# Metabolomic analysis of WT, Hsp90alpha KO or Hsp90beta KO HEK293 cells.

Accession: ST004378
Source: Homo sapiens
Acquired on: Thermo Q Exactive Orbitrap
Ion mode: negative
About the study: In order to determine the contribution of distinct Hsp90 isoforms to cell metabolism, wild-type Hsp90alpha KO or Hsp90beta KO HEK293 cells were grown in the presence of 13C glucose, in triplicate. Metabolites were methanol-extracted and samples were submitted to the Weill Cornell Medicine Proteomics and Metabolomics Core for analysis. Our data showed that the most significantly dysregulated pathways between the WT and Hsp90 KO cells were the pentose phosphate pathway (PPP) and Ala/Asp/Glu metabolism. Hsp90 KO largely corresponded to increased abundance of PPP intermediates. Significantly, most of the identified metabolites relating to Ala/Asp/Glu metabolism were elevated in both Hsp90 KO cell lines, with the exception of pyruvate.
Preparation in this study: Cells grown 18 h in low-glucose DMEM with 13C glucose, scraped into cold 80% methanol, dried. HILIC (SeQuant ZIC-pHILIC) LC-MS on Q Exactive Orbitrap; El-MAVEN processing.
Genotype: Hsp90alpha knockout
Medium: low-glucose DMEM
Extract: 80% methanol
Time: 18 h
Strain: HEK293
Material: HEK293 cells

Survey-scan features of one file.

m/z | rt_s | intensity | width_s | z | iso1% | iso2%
190.043 | 425 | 6.0e4 | 17 | - | - | -
360.062 | 425 | 4.9e4 | 13 | - | - | -
299.138 | 425 | 4.6e4 | 8 | - | - | -
132.057 | 426 | 2.9e5 | 5 | - | - | -
359.150 | 426 | 1.4e5 | 12 | 1 | 14 | -
196.073 | 426 | 1.2e5 | 13 | - | - | -
128.072 | 426 | 1.0e5 | 69 | - | - | -
246.066 | 426 | 9.6e4 | 19 | - | - | -
228.064 | 426 | 8.9e4 | 17 | - | - | -
334.086 | 426 | 4.2e4 | 10 | - | - | -
349.161 | 426 | 3.7e4 | 8 | - | - | -
330.058 | 426 | 3.6e4 | 5 | - | - | -
145.026 | 426 | 3.2e4 | 13 | - | - | -
226.075 | 427 | 7.3e4 | 13 | - | - | -
425.175 | 427 | 4.3e4 | 8 | - | - | -
272.099 | 428 | 2.4e5 | 41 | 1 | 17 | 17
370.079 | 428 | 1.8e5 | 23 | - | - | -
147.066 | 428 | 1.3e5 | 12 | - | - | -
149.073 | 428 | 8.7e4 | 12 | - | - | -
180.041 | 428 | 7.9e4 | 60 | - | - | -
174.077 | 428 | 4.6e4 | 13 | - | - | -
440.068 | 428 | 3.8e4 | 11 | - | - | -
250.046 | 428 | 3.1e4 | 6 | - | - | -
133.061 | 429 | 3.1e5 | 12 | - | - | -
152.035 | 429 | 6.3e4 | 37 | - | - | -
215.065 | 429 | 5.5e4 | 16 | - | - | -
264.032 | 429 | 5.4e4 | 19 | - | - | -
346.035 | 429 | 4.7e4 | 16 | - | - | -
270.049 | 429 | 3.9e4 | 11 | - | - | -
371.143 | 429 | 3.5e4 | 7 | - | - | -
145.014 | 429 | 3.2e4 | 17 | - | - | -
212.054 | 431 | 1.4e5 | 11 | - | - | -
354.102 | 431 | 1.0e5 | 20 | - | - | -
124.004 | 431 | 9.6e4 | 187 | - | - | -
135.068 | 431 | 9.6e4 | 12 | - | - | -
452.082 | 431 | 8.6e4 | 15 | - | - | -
148.007 | 431 | 5.3e4 | 15 | - | - | -
328.069 | 431 | 4.3e4 | 12 | - | - | -
91.050 | 431 | 3.7e4 | 21 | - | - | -
252.145 | 431 | 3.7e4 | 6 | - | - | -
121.051 | 432 | 2.2e5 | 14 | - | - | -
188.009 | 432 | 5.5e4 | 10 | - | - | -
352.104 | 432 | 5.0e4 | 46 | - | - | -
288.040 | 432 | 4.9e4 | 13 | - | - | -
523.155 | 432 | 3.8e4 | 16 | - | - | -
126.936 | 432 | 3.6e4 | 185 | - | - | -
234.036 | 432 | 3.5e4 | 7 | - | - | -
188.056 | 432 | 3.4e4 | 36 | - | - | -
294.057 | 432 | 3.3e4 | 11 | - | - | -
167.056 | 432 | 3.3e4 | 11 | - | - | -
269.248 | 432 | 3.1e4 | 41 | - | - | -
263.012 | 433 | 7.2e4 | 17 | - | - | -
156.965 | 433 | 3.4e4 | 19 | - | - | -
344.146 | 433 | 3.2e4 | 14 | - | - | -
271.105 | 433 | 3.1e4 | 34 | - | - | -
280.978 | 433 | 3.1e4 | 14 | - | - | -
246.981 | 434 | 1.0e5 | 21 | - | - | -
305.023 | 434 | 1.0e5 | 15 | - | - | -
204.970 | 434 | 6.5e4 | 20 | - | - | -
185.085 | 434 | 4.6e4 | 12 | - | - | -
187.010 | 434 | 4.5e4 | 17 | - | - | -
119.039 | 434 | 4.4e4 | 12 | - | - | -
365.031 | 434 | 4.3e4 | 14 | - | - | -
428.037 | 434 | 3.4e4 | 5 | - | - | -
219.977 | 434 | 3.3e4 | 16 | - | - | -
222.937 | 434 | 3.3e4 | 11 | - | - | -
169.062 | 436 | 1.3e5 | 21 | - | - | -
132.982 | 436 | 7.1e4 | 21 | - | - | -
162.042 | 436 | 4.3e4 | 15 | - | - | -
144.111 | 436 | 3.5e4 | 57 | - | - | -
223.020 | 437 | 3.1e5 | 66 | 1 | 7 | -
283.029 | 437 | 1.1e5 | 19 | - | - | -
190.018 | 437 | 9.4e4 | 16 | - | - | -
176.981 | 437 | 5.2e4 | 24 | - | - | -
387.026 | 437 | 3.8e4 | 9 | - | - | -
190.072 | 438 | 3.9e5 | 15 | 1 | 10 | -
144.067 | 438 | 2.7e5 | 20 | - | - | -
174.992 | 438 | 2.2e5 | 47 | - | - | -
193.082 | 438 | 1.3e5 | 14 | - | - | -
381.009 | 438 | 9.4e4 | 14 | - | - | -
193.028 | 438 | 9.1e4 | 16 | - | - | -
133.052 | 438 | 4.9e4 | 21 | - | - | -
248.021 | 438 | 3.7e4 | 8 | - | - | -
299.006 | 439 | 2.7e5 | 17 | 1 | 10 | -
173.093 | 439 | 4.8e4 | 16 | - | - | -
94.925 | 439 | 3.9e4 | 45 | - | - | -
272.075 | 439 | 3.3e4 | 5 | - | - | -
359.015 | 439 | 3.2e4 | 13 | - | - | -
338.998 | 439 | 3.2e4 | 14 | - | - | -
463.012 | 439 | 3.2e4 | 10 | - | - | -
256.996 | 441 | 5.6e4 | 16 | - | - | -
256.059 | 442 | 8.1e4 | 25 | - | - | -
187.072 | 442 | 3.5e4 | 29 | - | - | -
172.061 | 443 | 1.3e5 | 17 | - | - | -
443.075 | 443 | 5.2e4 | 11 | - | - | -
119.039 | 443 | 5.0e4 | 34 | - | - | -
130.061 | 443 | 5.0e4 | 34 | - | - | -
345.094 | 443 | 4.7e4 | 15 | - | - | -
449.092 | 443 | 3.5e4 | 15 | - | - | -
263.053 | 443 | 3.3e4 | 11 | - | - | -
